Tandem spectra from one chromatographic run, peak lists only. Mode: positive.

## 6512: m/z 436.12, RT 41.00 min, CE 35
# Product m/z|abundance
418.01|96
400.04|12
390.82|8
315.12|13
268.05|100
250.09|23
150.96|19
123.94|5

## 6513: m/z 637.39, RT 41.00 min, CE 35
# Product m/z|abundance
629.26|3
620.11|12
544.81|2
525.30|5
428.32|10
427.29|9
408.50|3
329.26|98
328.15|100
232.04|16
231.02|30
229.19|3
210.95|2
196.94|2

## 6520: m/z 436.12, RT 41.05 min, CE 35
# Product m/z|abundance
417.99|93
399.98|8
391.09|5
315.17|11
268.03|100
249.95|21
150.98|19
123.95|4

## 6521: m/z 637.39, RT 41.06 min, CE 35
# Product m/z|abundance
619.26|3
427.27|12
407.30|5
328.18|100
231.14|23

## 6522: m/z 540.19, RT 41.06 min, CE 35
# Product m/z|abundance
522.21|9
513.52|4
479.11|4
470.21|7
448.20|3
419.17|100
418.49|3
401.18|15
387.13|64
383.23|19
378.16|5
375.97|3
368.96|11
330.18|9
326.58|4
312.29|4
299.93|6
262.01|3
222.99|5
209.05|65
193.12|7
177.01|3

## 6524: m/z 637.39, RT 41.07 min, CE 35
# Product m/z|abundance
623.07|5
620.05|11
609.84|2
598.69|2
593.54|10
581.00|3
571.95|5
569.53|2
519.84|3
458.06|5
428.45|11
427.27|8
407.32|8
337.13|5
329.23|87
328.09|100
321.58|4
293.32|3
276.28|3
232.19|17
231.09|27
197.17|4

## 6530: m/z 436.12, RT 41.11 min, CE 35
# Product m/z|abundance
418.09|98
400.02|12
390.94|10
322.21|3
315.20|6
268.02|100
250.03|26
198.04|2
150.96|20
123.97|6

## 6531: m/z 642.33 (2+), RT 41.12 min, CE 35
# Product m/z|abundance
1097.12|100
1080.15|2
1069.24|2
1026.36|20
970.31|4
913.19|9
814.35|3
686.20|4
624.13|3
597.27|6
579.13|3
539.58|2
462.10|2
258.12|7
186.99|6

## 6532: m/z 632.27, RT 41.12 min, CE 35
# Product m/z|abundance
614.25|7
596.37|5
470.08|100
452.14|38
434.25|22

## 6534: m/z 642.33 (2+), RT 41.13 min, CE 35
# Product m/z|abundance
1098.36|41
1097.21|100
1080.46|3
1079.37|3
1027.23|12
1026.21|38
1008.07|3
914.37|4
913.36|6
773.94|3
761.05|4
625.28|3
624.26|5
609.28|3
597.92|3
590.31|3
578.87|3
549.81|3
514.16|3
402.10|4
258.18|13
187.06|13

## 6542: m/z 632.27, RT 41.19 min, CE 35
# Product m/z|abundance
614.15|8
470.03|100
452.17|37
434.19|22
416.18|3

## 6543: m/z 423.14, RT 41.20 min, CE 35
# Product m/z|abundance
405.24|4
348.18|11
308.08|4
294.00|100
277.03|34
260.05|2
218.88|4
190.90|7
178.94|14
161.89|3

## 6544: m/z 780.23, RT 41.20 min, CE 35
# Product m/z|abundance
764.22|3
761.16|2
717.27|2
618.00|100
582.19|2
359.29|3
283.98|2

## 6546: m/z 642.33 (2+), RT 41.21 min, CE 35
# Product m/z|abundance
1097.19|100
1079.39|6
1026.19|26
1009.45|4
913.36|14
888.34|7
848.52|5
841.17|4
813.30|4
803.94|5
715.23|9
714.29|25
624.04|10
598.62|4
597.45|7
569.15|24
549.36|6
495.78|4
489.31|5
394.53|4
258.21|14
186.96|13

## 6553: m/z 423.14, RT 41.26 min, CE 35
# Product m/z|abundance
405.10|2
348.03|11
308.05|6
294.02|100
277.06|31
256.12|2
218.89|3
191.02|7
178.93|13
161.84|3
144.98|2

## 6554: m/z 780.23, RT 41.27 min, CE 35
# Product m/z|abundance
761.91|3
758.21|6
719.41|3
665.24|2
618.09|100
600.10|2
283.88|6

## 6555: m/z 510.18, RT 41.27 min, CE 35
# Product m/z|abundance
492.24|5
479.32|4
475.58|6
474.40|3
402.18|4
389.07|40
371.05|17
357.11|68
354.90|4
353.23|7
348.13|5
341.51|7
337.35|5
300.05|12
281.98|10
235.20|3
208.96|100
193.11|15
180.93|7
179.15|9
177.04|5
161.04|11

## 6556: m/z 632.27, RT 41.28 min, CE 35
# Product m/z|abundance
615.01|4
614.25|12
584.30|2
577.90|2
501.08|2
470.07|100
452.10|35
434.25|16
288.12|2

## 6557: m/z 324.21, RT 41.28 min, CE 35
# Product m/z|abundance
268.11|100
212.02|3

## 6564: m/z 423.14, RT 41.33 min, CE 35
# Product m/z|abundance
405.03|3
348.11|10
308.14|6
293.99|100
277.04|34
260.11|2
256.04|3
220.98|3
218.92|5
190.95|7
178.95|15
161.87|4

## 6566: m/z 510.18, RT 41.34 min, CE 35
# Product m/z|abundance
510.32|2
492.27|9
481.47|2
479.69|6
474.13|3
438.74|3
390.12|3
388.98|36
371.15|19
357.07|30
353.00|6
348.36|2
341.07|6
340.23|2
339.15|7
300.07|8
217.01|4
208.96|100
192.93|14
180.94|11
179.06|6
176.98|6

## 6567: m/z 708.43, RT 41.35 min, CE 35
# Product m/z|abundance
668.82|2
633.43|11
572.59|2
498.37|8
385.22|100
288.14|7

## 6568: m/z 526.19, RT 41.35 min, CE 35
# Product m/z|abundance
517.73|6
512.99|4
508.53|2
505.73|5
498.68|3
482.26|4
480.21|6
478.57|2
346.93|100
329.22|59
317.04|36
313.24|3
299.12|4
280.14|2

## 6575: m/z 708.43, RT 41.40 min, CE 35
# Product m/z|abundance
690.46|2
633.37|14
498.28|6
385.19|100
310.13|3
288.16|9
211.09|2

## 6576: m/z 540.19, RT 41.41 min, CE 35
# Product m/z|abundance
531.71|3
527.88|3
523.31|3
522.15|12
419.11|81
401.15|16
387.14|100
383.27|21
378.12|7
371.62|3
369.22|10
339.32|5
331.32|3
330.15|12
327.01|3
312.10|5
222.95|4
209.10|87
193.11|10
181.06|5
177.00|8
160.95|8

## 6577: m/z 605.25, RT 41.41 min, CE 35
# Product m/z|abundance
587.17|100
569.18|7
429.05|6
411.21|22

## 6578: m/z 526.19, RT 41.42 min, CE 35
# Product m/z|abundance
509.10|3
508.32|5
505.49|4
490.29|2
346.97|100
329.13|45
317.13|39
313.05|4
299.15|3
193.03|2

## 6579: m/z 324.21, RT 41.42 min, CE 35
# Product m/z|abundance
282.98|2
268.09|100
212.05|4
159.90|5

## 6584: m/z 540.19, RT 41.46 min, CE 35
# Product m/z|abundance
531.15|3
522.37|3
516.36|2
498.60|2
493.72|3
419.14|96
401.13|19
387.07|100
386.02|3
383.22|22
378.18|11
371.17|3
369.17|12
351.11|2
339.10|7
330.00|19
312.25|8
222.93|2
209.06|93
192.94|4
180.86|5
177.00|4

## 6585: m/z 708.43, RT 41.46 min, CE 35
# Product m/z|abundance
690.21|2
681.18|3
633.31|11
580.43|2
545.88|2
498.27|6
385.18|100
288.13|11

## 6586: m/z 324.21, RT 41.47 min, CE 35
# Product m/z|abundance
268.11|100
212.05|3
159.91|6

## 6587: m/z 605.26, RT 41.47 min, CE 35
# Product m/z|abundance
587.87|2
587.21|100
569.22|2
484.12|3
443.22|3
429.27|4
411.29|18
394.30|3

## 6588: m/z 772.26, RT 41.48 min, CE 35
# Product m/z|abundance
754.11|100
742.07|44
738.34|17
723.15|25
683.31|24
682.45|15
674.22|26
655.79|16
653.33|31
628.03|17
613.13|53
610.67|15
609.87|23
586.17|17
584.18|30
580.11|18
510.35|14
476.95|24
468.19|20
462.49|18
443.07|32
323.56|24

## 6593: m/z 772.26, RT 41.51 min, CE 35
# Product m/z|abundance
762.53|27
753.94|69
753.12|24
746.50|100
698.31|23
690.49|22
682.99|16
657.42|15
646.89|49
641.32|29
592.43|46
586.49|17
584.17|82
580.79|14
559.51|52
525.17|30
474.30|27
467.74|21
443.27|16
431.01|29
224.78|14
217.01|21

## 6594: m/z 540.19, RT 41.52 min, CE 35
# Product m/z|abundance
531.40|8
528.60|10
522.07|5
496.23|5
475.71|5
423.45|4
419.07|100
401.08|13
387.18|98
383.19|25
378.18|5
369.04|14
330.05|14
327.18|4
312.07|7
268.14|5
247.02|4
222.89|5
209.07|70
192.94|5
181.05|5
176.94|6

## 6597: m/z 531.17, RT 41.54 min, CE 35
# Product m/z|abundance
513.12|8
501.12|9
397.61|5
369.08|100
351.05|19
207.07|48
175.00|5

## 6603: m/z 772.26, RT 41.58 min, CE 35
# Product m/z|abundance
754.38|100
753.45|64
739.64|50
737.22|86
734.44|38
728.60|40
727.40|38
726.35|67
710.30|57
691.34|44
659.52|24
656.50|66
653.30|30
610.33|34
592.29|25
588.22|25
481.16|33
450.37|36
429.32|44
369.03|49
329.28|28
304.54|46

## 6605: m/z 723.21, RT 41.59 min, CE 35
# Product m/z|abundance
713.75|26
707.33|38
705.30|39
704.56|100
692.59|54
689.17|51
687.01|39
655.27|16
651.16|28
647.92|17
608.11|21
598.44|15
591.20|19
588.75|21
561.16|93
558.42|22
553.91|22
541.47|20
491.90|19
421.24|15
411.34|16
207.26|28

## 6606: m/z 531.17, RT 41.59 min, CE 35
# Product m/z|abundance
521.80|4
514.09|2
513.24|6
501.27|5
369.09|100
350.94|24
225.14|3
207.06|54
174.97|4

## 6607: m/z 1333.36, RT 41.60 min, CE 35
# Product m/z|abundance
1191.24|100
593.39|21
576.40|23

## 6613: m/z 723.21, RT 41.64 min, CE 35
# Product m/z|abundance
706.15|27
705.36|19
704.61|100
695.01|22
687.33|26
661.66|28
647.11|21
639.14|28
634.97|44
630.55|20
571.29|58
569.42|18
561.24|40
546.16|21
543.24|18
426.97|20
421.27|18
414.45|19
398.09|18
354.57|22
234.86|19
207.02|20

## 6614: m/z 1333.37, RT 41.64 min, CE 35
# Product m/z|abundance
1310.68|19
1309.38|11
1308.45|7
1249.41|100
1134.30|13
1034.57|14

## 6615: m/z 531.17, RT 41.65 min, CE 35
# Product m/z|abundance
513.55|3
511.30|3
486.31|2
485.07|3
397.17|6
369.12|100
351.03|16
207.04|47
174.93|4

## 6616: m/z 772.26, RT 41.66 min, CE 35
# Product m/z|abundance
755.18|100
749.75|45
740.11|73
736.04|16
711.31|16
707.51|52
692.88|39
686.97|41
684.27|25
672.29|74
641.41|64
631.88|63
624.55|33
623.33|43
611.00|43
587.00|15
518.55|52
504.87|35
447.18|19
415.17|20
385.02|41
337.20|16

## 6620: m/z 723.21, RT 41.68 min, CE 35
# Product m/z|abundance
696.44|82
678.78|31
666.78|36
662.39|23
636.64|22
627.60|25
624.02|29
598.60|55
589.38|49
563.13|44
561.11|100
554.33|28
543.26|30
503.91|24
495.41|24
474.10|22
454.29|25
381.22|22
363.95|25
338.14|23
224.81|19
207.13|48

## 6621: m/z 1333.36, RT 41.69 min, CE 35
# Product m/z|abundance
1309.48|100
1230.09|12
1203.86|20
1064.32|8
554.22|17

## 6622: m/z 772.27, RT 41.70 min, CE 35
# Product m/z|abundance
763.85|22
755.27|70
754.17|18
745.51|30
723.55|41
704.87|36
702.73|100
691.54|48
675.28|30
667.46|25
662.20|33
632.62|42
616.99|19
615.49|29
611.04|48
596.94|48
544.34|25
530.82|19
510.12|27
486.46|19
467.19|20
440.94|21

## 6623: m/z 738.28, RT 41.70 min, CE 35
# Product m/z|abundance
723.15|12
719.99|37
716.32|7
698.04|6
694.06|14
691.79|7
671.41|6
665.85|15
617.15|75
615.09|85
599.01|13
577.38|5
576.03|11
575.24|10
573.26|100
571.18|45
568.02|14
484.24|20
440.22|6
439.06|8
398.40|5
308.30|9

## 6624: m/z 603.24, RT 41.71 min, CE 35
# Product m/z|abundance
586.10|2
585.09|44
581.68|4
568.00|4
541.15|4
472.36|2
464.31|2
456.92|5
439.23|2
427.13|100
409.20|8
392.31|9
391.32|2
281.08|7
263.10|4

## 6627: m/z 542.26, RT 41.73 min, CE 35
# Product m/z|abundance
533.09|5
531.30|5
529.60|7
528.29|4
525.27|6
524.46|18
506.10|8
498.32|5
488.33|4
482.66|4
440.79|8
427.11|6
398.29|6
392.32|4
382.96|6
363.08|33
362.27|21
345.04|100
344.41|4
327.17|44
295.13|5
186.09|5

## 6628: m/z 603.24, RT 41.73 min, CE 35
# Product m/z|abundance
593.62|3
589.09|3
586.03|3
585.19|53
566.89|4
513.29|2
487.24|3
482.27|3
439.19|3
427.14|100
410.01|3
409.10|11
392.05|4
365.21|2
318.11|3
281.06|7

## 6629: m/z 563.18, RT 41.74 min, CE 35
# Product m/z|abundance
553.75|45
545.16|44
544.26|60
533.20|32
522.67|26
517.18|32
500.98|33
481.16|31
449.28|26
434.08|56
433.03|44
431.16|51
430.27|36
429.16|57
411.23|46
401.22|100
392.23|26
383.28|49
360.66|29
302.20|63
227.14|27
218.56|35

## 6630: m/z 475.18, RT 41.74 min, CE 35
# Product m/z|abundance
464.12|5
462.58|4
461.39|5
458.09|11
457.17|22
447.19|7
439.26|8
433.08|15
431.25|100
415.38|15
408.33|9
387.25|9
344.03|6
342.49|11
326.10|7
269.12|4
268.07|4
247.20|7
211.95|12
186.13|5
184.08|12
137.75|5

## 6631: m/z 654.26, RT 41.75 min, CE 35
# Product m/z|abundance
640.19|3
636.16|4
635.21|3
633.56|2
618.93|3
618.01|3
602.50|2
580.00|3
533.12|4
507.13|2
475.04|8
474.31|8
473.48|3
457.05|100
439.13|13
281.06|8

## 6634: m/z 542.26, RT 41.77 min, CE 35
# Product m/z|abundance
533.35|7
525.21|3
524.22|47
506.21|17
475.30|6
458.79|4
447.30|8
427.05|10
401.51|3
400.77|5
395.28|10
383.26|5
380.25|5
362.91|75
362.14|9
361.12|3
345.95|7
344.91|100
333.31|5
327.11|85
295.17|11
189.11|4

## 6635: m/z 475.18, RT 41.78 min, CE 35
# Product m/z|abundance
468.95|12
466.03|8
458.04|5
457.24|19
456.15|5
455.49|8
443.15|9
439.23|7
431.22|100
428.70|6
427.14|4
425.33|4
415.34|4
368.89|5
346.93|6
307.26|4
305.26|4
296.53|4
289.16|5
268.29|5
178.84|5
166.87|9

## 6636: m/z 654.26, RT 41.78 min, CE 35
# Product m/z|abundance
635.92|3
618.84|3
507.35|2
474.99|11
474.27|3
457.12|100
439.08|8
354.01|2
281.13|5
263.11|3

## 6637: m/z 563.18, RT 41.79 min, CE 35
# Product m/z|abundance
554.19|23
546.16|31
545.15|93
544.42|83
531.37|45
520.26|23
517.31|23
502.71|36
501.62|36
488.80|30
465.72|24
447.16|25
434.35|24
433.18|29
431.25|58
429.27|24
411.20|26
401.05|100
400.36|50
301.41|45
215.07|27
162.97|23

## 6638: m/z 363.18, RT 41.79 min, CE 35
# Product m/z|abundance
345.10|100
333.10|3

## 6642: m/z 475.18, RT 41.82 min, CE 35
# Product m/z|abundance
469.67|14
466.61|17
463.33|30
458.40|56
456.96|54
447.20|34
436.83|10
434.99|7
431.20|100
415.45|17
414.61|16
401.31|14
376.20|9
350.87|7
348.14|6
343.19|7
331.14|12
287.11|11
229.15|8
213.13|7
200.02|10
163.03|9

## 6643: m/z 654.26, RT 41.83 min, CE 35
# Product m/z|abundance
636.44|3
619.05|4
600.80|3
474.66|19
457.10|100
456.48|7
439.09|8
298.82|2
281.05|5

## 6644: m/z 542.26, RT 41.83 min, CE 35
# Product m/z|abundance
525.09|5
524.14|24
518.88|5
506.20|5
488.26|2
470.98|2
413.25|2
383.03|2
380.13|2
363.07|21
362.41|32
344.98|100
327.02|54
295.14|5
163.12|4

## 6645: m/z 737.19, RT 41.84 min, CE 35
# Product m/z|abundance
718.73|8
648.15|3
575.12|100
569.10|4
397.17|2
235.02|6

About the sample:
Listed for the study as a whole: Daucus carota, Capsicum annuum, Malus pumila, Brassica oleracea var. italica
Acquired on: LTQ-FT (Thermo Fisher Scientific)
This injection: isolate: KDRI2022_SE62_KP005; tissue: shoot; organism: Brassica rapa var. pekinensis
Dataset: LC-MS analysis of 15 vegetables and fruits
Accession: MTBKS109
